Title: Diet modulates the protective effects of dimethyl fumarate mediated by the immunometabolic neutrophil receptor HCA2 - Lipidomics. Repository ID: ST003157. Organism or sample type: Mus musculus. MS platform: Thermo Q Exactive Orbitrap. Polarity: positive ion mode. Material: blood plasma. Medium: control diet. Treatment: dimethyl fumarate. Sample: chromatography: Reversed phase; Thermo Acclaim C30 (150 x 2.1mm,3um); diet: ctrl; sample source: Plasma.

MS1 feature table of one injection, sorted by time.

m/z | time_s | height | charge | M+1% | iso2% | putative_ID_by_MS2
1576.225 | 780 | 2.3e7 | 1 | 105 | 52 |
1598.206 | 780 | 1.9e7 | 1 | 78 | 23 |
878.586 | 780 | 1.3e7 | 1 | 48 | 16 |
1621.260 | 783 | 1.5e7 | 1 | 116 | 49 |
814.632 | 799 | 6.1e7 | 1 | 52 | 14 | C46H88NO8P [M+H]+
836.614 | 799 | 1.4e7 | 1 | 51 | - | C46H88NNaO8P+
610.540 | 803 | 5.8e7 | 1 | 39 | 9 |
785.655 | 803 | 4.2e7 | 1 | 50 | 14 | C45H90N2O6P+
838.632 | 803 | 3.0e7 | 1 | 53 | 23 |
1198.092 | 803 | 1.6e7 | 1 | 72 | 30 |
807.636 | 803 | 1.2e7 | 1 | 51 | 12 | C45H89N2NaO6P+
570.548 | 803 | 1.2e7 | 1 | 38 | 8 |
846.638 | 831 | 1.1e7 | 1 | 56 | - | C50H88NO7P [M+H]+
799.671 | 834 | 3.3e7 | 1 | 52 | 14 | C46H92N2O6P+
1470.908 | 837 | 1.2e7 | 1 | 84 | 39 |
804.591 | 856 | 1.3e7 | 1 | 53 | 13 | C47H83NO7P+
848.652 | 859 | 1.6e7 | 1 | 56 | - | PC O-42:6, C50H90NO7P [M+H]+
832.241 | 860 | 3.1e7 | 1 | 82 | 69 |
553.458 | 868 | 5.7e7 | 1 | 39 | 8 |
548.503 | 870 | 3.5e8 | 1 | 39 | 8 |
475.414 | 870 | 7.3e7 | 1 | 35 | 6 |
419.351 | 870 | 3.3e7 | 1 | 30 | 5 | C27H47O3+
1078.973 | 870 | 1.4e7 | 1 | 76 | 32 |
617.511 | 876 | 4.3e7 | 1 | 41 | 8 | C37H70O5 [M+Na]+
799.668 | 876 | 3.4e7 | 1 | 50 | 14 | C46H92N2O6P+
577.518 | 876 | 1.3e7 | 1 | 41 | 9 | C37H69O4+
806.605 | 880 | 1.9e7 | 1 | 51 | 14 |
643.527 | 882 | 4.8e7 | 1 | 43 | - |
603.534 | 882 | 1.3e7 | 1 | 42 | 10 | C39H72O5 [M+H-H2O]+
774.636 | 885 | 1.3e7 | 1 | 49 | 12 | C44H89NO7P+
780.589 | 888 | 2.1e7 | 1 | 51 | - | C45H83NO7P+
813.683 | 891 | 1.4e9 | 1 | 52 | 15 | C47H94N2O6P+
835.663 | 891 | 2.0e8 | 1 | 53 | 15 | C47H93N2NaO6P+
1648.340 | 891 | 7.7e7 | 1 | 111 | 59 |
1626.358 | 891 | 5.2e7 | 1 | 106 | 57 |
824.650 | 891 | 4.3e7 | 1 | 50 | 22 | C48H91NO7P+
1242.002 | 891 | 1.4e7 | 2 | 154 | - |
1648.842 | 891 | 1.3e7 | 1 | 78 | 16 |
903.652 | 891 | 1.2e7 | 1 | 57 | 16 |
1484.917 | 897 | 2.1e7 | 1 | 81 | 40 |
1501.944 | 897 | 1.2e7 | 1 | 79 | 37 |
772.273 | 899 | 2.5e7 | 1 | 71 | 60 |
816.646 | 902 | 2.0e7 | 1 | 54 | 15 | PC 38:1, C46H90NO8P [M+H]+
790.632 | 905 | 4.9e7 | 1 | 48 | 13 | C44H89NO8P+
787.669 | 908 | 2.7e8 | 1 | 51 | 14 |
809.650 | 908 | 7.8e7 | 1 | 49 | 13 |
800.652 | 911 | 2.4e7 | 1 | 51 | 14 | C46H90NO7P [M+H]+
782.607 | 911 | 1.8e7 | 1 | 50 | 14 |
832.663 | 917 | 2.9e7 | 1 | 54 | 16 |
792.671 | 917 | 1.3e7 | 1 | 51 | 15 |
806.649 | 930 | 1.8e7 | 1 | 52 | 15 |
835.667 | 933 | 1.6e7 | 1 | 53 | - | C47H93N2NaO6P+
815.698 | 936 | 2.7e7 | 1 | 41 | 10 |
647.460 | 939 | 2.8e7 | 1 | 46 | 11 |
801.686 | 964 | 1.2e8 | 1 | 52 | 14 |
823.666 | 964 | 3.6e7 | 1 | 50 | 14 |
846.293 | 969 | 2.0e7 | 1 | 84 | 72 |
820.665 | 976 | 1.1e7 | 1 | 52 | 15 |
670.611 | 992 | 3.2e7 | 1 | 48 | 11 |
630.619 | 992 | 1.7e7 | 1 | 45 | 11 | Cer 42:2;O2, C42H81NO3 [M+H-H2O]+
815.699 | 1008 | 3.5e8 | 1 | 52 | 15 | C47H96N2O6P+
837.680 | 1008 | 1.0e8 | 1 | 54 | 15 |
905.668 | 1008 | 1.4e7 | 1 | 54 | 15 |
834.679 | 1018 | 1.7e7 | 1 | 52 | 16 |
658.611 | 1046 | 1.1e7 | 1 | 47 | 11 |
672.626 | 1080 | 4.0e7 | 1 | 47 | 12 |
632.633 | 1080 | 2.3e7 | 1 | 47 | 11 | Cer 42:1;O2, C42H83NO3 [M+H-H2O]+
650.644 | 1080 | 1.1e7 | 1 | 48 | 12 |
940.739 | 1097 | 1.5e7 | 1 | 68 | 24 |
945.693 | 1097 | 1.1e7 | 1 | 66 | 23 |
817.609 | 1106 | 5.9e7 | 1 | 59 | 18 |
812.655 | 1106 | 4.1e7 | 1 | 58 | 17 |
795.628 | 1106 | 3.1e7 | 1 | 60 | 19 |
966.754 | 1116 | 9.8e7 | 1 | 69 | 25 |
971.708 | 1116 | 5.7e7 | 1 | 67 | 23 |
1016.768 | 1116 | 2.2e7 | 1 | 71 | 26 | C67H98O6 [M+NH4]+
916.739 | 1116 | 2.0e7 | 1 | 66 | 22 |
921.694 | 1116 | 1.1e7 | 1 | 61 | 20 |
1021.724 | 1118 | 1.2e7 | 1 | 73 | 29 | C67H98NaO6+
897.693 | 1129 | 2.2e7 | 1 | 62 | 19 | C57H94O6 [M+Na]+
892.738 | 1132 | 4.1e7 | 1 | 58 | - |
992.768 | 1134 | 3.6e8 | 1 | 71 | 26 |
942.753 | 1134 | 2.6e8 | 1 | 68 | 24 | C61H96O6 [M+NH4]+
997.722 | 1134 | 1.0e8 | 1 | 71 | 26 |
947.707 | 1134 | 8.2e7 | 1 | 68 | 23 |
1013.695 | 1134 | 1.1e7 | 1 | 73 | 38 |
968.769 | 1151 | 7.0e8 | 1 | 69 | 24 | TG 60:12, C63H98O6 [M+NH4]+
918.753 | 1151 | 2.2e8 | 1 | 64 | 22 |
973.723 | 1151 | 1.6e8 | 1 | 70 | 25 |
989.696 | 1151 | 1.5e7 | 1 | 69 | 34 |
923.708 | 1157 | 5.9e7 | 1 | 67 | 22 |
873.693 | 1157 | 1.9e7 | 1 | 54 | 18 |
842.722 | 1157 | 1.3e7 | 1 | 58 | 19 | TG 50:5, C53H92O6 [M+NH4]+
894.754 | 1164 | 6.0e8 | 1 | 63 | 21 |
899.708 | 1164 | 1.3e8 | 1 | 62 | 21 |
1020.799 | 1164 | 4.0e7 | 1 | 74 | 31 | C67H102O6 [M+NH4]+
599.502 | 1164 | 2.0e7 | - | - | - |
597.486 | 1164 | 1.9e7 | 1 | 47 | - |
1826.441 | 1164 | 1.9e7 | 1 | 134 | 81 |
877.727 | 1164 | 1.5e7 | 1 | 65 | 18 |
1776.426 | 1164 | 1.2e7 | 1 | 125 | 93 |
944.769 | 1167 | 1.0e9 | 1 | 67 | 24 | TG 58:10, C61H98O6 [M+NH4]+
949.723 | 1167 | 1.6e8 | 1 | 68 | 23 |
1876.457 | 1167 | 1.4e7 | 1 | 123 | 86 |
965.697 | 1167 | 1.2e7 | 1 | 67 | 41 |
994.784 | 1173 | 2.8e8 | 1 | 71 | - | C65H104NO6+
868.738 | 1173 | 6.0e7 | 1 | 62 | - |
999.738 | 1173 | 6.0e7 | 1 | 71 | 27 | C65H100O6 [M+Na]+
973.723 | 1176 | 1.3e7 | 1 | 67 | - |
925.724 | 1181 | 1.5e8 | 1 | 65 | 24 |
1828.457 | 1181 | 1.6e7 | 1 | 136 | - |
818.722 | 1181 | 1.6e7 | 1 | 57 | 16 |
623.502 | 1181 | 1.2e7 | 1 | 40 | - | C41H67O4+
932.768 | 1181 | 1.1e7 | 1 | 68 | - | TG 57:9, C60H98O6 [M+NH4]+
941.698 | 1181 | 1.1e7 | 1 | 63 | - |
996.796 | 1184 | 7.6e7 | 1 | 75 | - | TG 62:12, C65H102O6 [M+NH4]+
970.785 | 1187 | 6.2e8 | 1 | 69 | 26 |
844.738 | 1187 | 1.2e8 | 1 | 55 | 18 | TG 50:4, C53H94O6 [M+NH4]+
975.739 | 1187 | 9.3e7 | 1 | 66 | 25 |
849.694 | 1187 | 2.0e7 | 1 | 64 | 17 |
1879.477 | 1187 | 1.1e7 | - | - | - |
875.709 | 1190 | 7.3e7 | - | - | - |
573.487 | 1190 | 2.0e7 | 1 | 38 | - |
877.717 | 1190 | 1.5e7 | 1 | 25 | - |
896.770 | 1195 | 2.1e9 | 1 | 63 | 21 |
901.724 | 1195 | 2.4e8 | 1 | 60 | - |
599.503 | 1195 | 1.5e8 | 1 | 44 | - |
1780.457 | 1195 | 5.2e7 | 1 | 132 | 80 |
879.744 | 1195 | 4.8e7 | 1 | 59 | 22 |
1775.503 | 1195 | 3.7e7 | 1 | 122 | - |
917.697 | 1195 | 1.2e7 | 1 | 64 | 20 |
882.754 | 1195 | 1.1e7 | 1 | 42 | - |
1022.816 | 1198 | 3.2e7 | 1 | 88 | - | C67H108NO6+
1754.442 | 1198 | 1.8e7 | 1 | 121 | 66 |
1749.488 | 1198 | 1.3e7 | 1 | 130 | 93 |
920.770 | 1200 | 1.5e9 | 1 | 66 | - |
946.785 | 1200 | 1.4e9 | 1 | 68 | - |
870.754 | 1200 | 6.9e8 | 1 | 60 | 20 | TG 52:5, C55H96O6 [M+NH4]+
951.739 | 1200 | 1.1e8 | 1 | 69 | - |
597.487 | 1200 | 2.7e7 | 1 | 52 | - |
1804.457 | 1200 | 2.4e7 | 1 | 134 | - |
1830.472 | 1200 | 2.3e7 | 1 | 109 | - |
1799.504 | 1200 | 2.2e7 | 1 | 118 | - |
1825.518 | 1200 | 2.0e7 | 1 | 119 | - |
647.502 | 1200 | 2.0e7 | 1 | 39 | - | C41H68NaO4+
853.728 | 1200 | 2.0e7 | 1 | 57 | 21 |
1849.521 | 1200 | 1.5e7 | 1 | 125 | 93 |
1854.471 | 1200 | 1.3e7 | 1 | 136 | 110 |
1778.434 | 1200 | 1.1e7 | 1 | 123 | - |
925.724 | 1203 | 1.1e8 | 1 | 67 | - | C59H98O6 [M+Na]+
876.712 | 1203 | 4.3e7 | - | - | - |
858.754 | 1208 | 5.0e7 | 1 | 58 | 18 | TG 51:4, C54H96O6 [M+NH4]+
884.770 | 1208 | 3.5e7 | 1 | 63 | 23 |
978.759 | 1208 | 1.4e7 | - | - | - |
863.710 | 1208 | 1.1e7 | 1 | 61 | 17 |
973.803 | 1211 | 9.9e7 | - | - | - |
1832.487 | 1211 | 2.2e7 | 1 | 130 | 79 |
908.769 | 1211 | 1.5e7 | 1 | 59 | - | TG 55:7, C58H98O6 [M+NH4]+
922.785 | 1214 | 1.5e9 | 1 | 66 | 22 |
927.739 | 1214 | 1.7e8 | 1 | 66 | 23 |
998.816 | 1214 | 7.8e7 | 1 | 72 | - | TG 62:11, C65H104O6 [M+NH4]+
1806.473 | 1214 | 2.8e7 | 1 | 131 | 89 |
1801.520 | 1214 | 2.1e7 | 1 | 143 | - |
623.503 | 1214 | 2.1e7 | 1 | 47 | - |
1827.535 | 1214 | 1.7e7 | 1 | 124 | - |
625.518 | 1214 | 1.4e7 | - | - | - | C41H69O4+
926.797 | 1214 | 1.4e7 | - | - | - |
934.784 | 1216 | 1.7e7 | 1 | 69 | - | TG 57:8, C60H100O6 [M+NH4]+
1782.465 | 1216 | 1.5e7 | - | - | - |
1751.507 | 1216 | 1.4e7 | 1 | 119 | - |
846.755 | 1219 | 6.2e8 | 1 | 58 | 18 | TG 50:3, C53H96O6 [M+NH4]+
974.815 | 1219 | 1.4e8 | - | - | - | C63H108NO6+
820.739 | 1219 | 6.3e7 | 1 | 55 | 15 | TG 48:2, C51H94O6 [M+NH4]+
851.710 | 1219 | 6.1e7 | 1 | 65 | 17 | C53H96O6 [M+Na]+
573.487 | 1219 | 5.0e7 | 1 | 39 | - |
549.487 | 1219 | 2.6e7 | 1 | 40 | - |
1024.832 | 1219 | 1.8e7 | 1 | 76 | - | C67H110NO6+
1706.444 | 1219 | 1.5e7 | 1 | 119 | 75 |
1701.490 | 1219 | 1.4e7 | 1 | 109 | 77 |
979.770 | 1219 | 1.1e7 | 1 | 61 | - | C63H104NaO6+
601.519 | 1222 | 1.9e8 | 1 | 40 | - |
872.771 | 1224 | 3.7e9 | 1 | 62 | 20 |
898.786 | 1224 | 3.5e9 | 1 | 62 | 21 |
575.503 | 1224 | 2.3e8 | 1 | 42 | - |
599.503 | 1224 | 2.2e8 | 1 | 39 | - |
877.725 | 1224 | 1.7e8 | 1 | 61 | 20 | C55H98O6 [M+Na]+
903.740 | 1224 | 1.6e8 | 1 | 64 | - | C57H100O6 [M+Na]+
1753.521 | 1224 | 1.3e8 | 1 | 117 | 78 |
1727.506 | 1224 | 8.4e7 | 1 | 124 | 80 |
855.744 | 1224 | 8.2e7 | 1 | 63 | 21 |
1758.474 | 1224 | 6.8e7 | 1 | 126 | 72 |
881.759 | 1224 | 6.2e7 | 1 | 54 | - |
1779.534 | 1224 | 5.7e7 | 1 | 110 | 71 |
1732.460 | 1224 | 5.3e7 | 1 | 128 | 77 |
948.801 | 1227 | 6.0e8 | 1 | 71 | - |
1803.537 | 1227 | 2.7e7 | 1 | 120 | 90 |
1777.521 | 1227 | 2.5e7 | 1 | 121 | - |
910.784 | 1227 | 1.8e7 | 1 | 68 | - | C58H104NO6+
1830.556 | 1227 | 1.6e7 | - | - | - |
649.518 | 1227 | 1.3e7 | 1 | 50 | - |
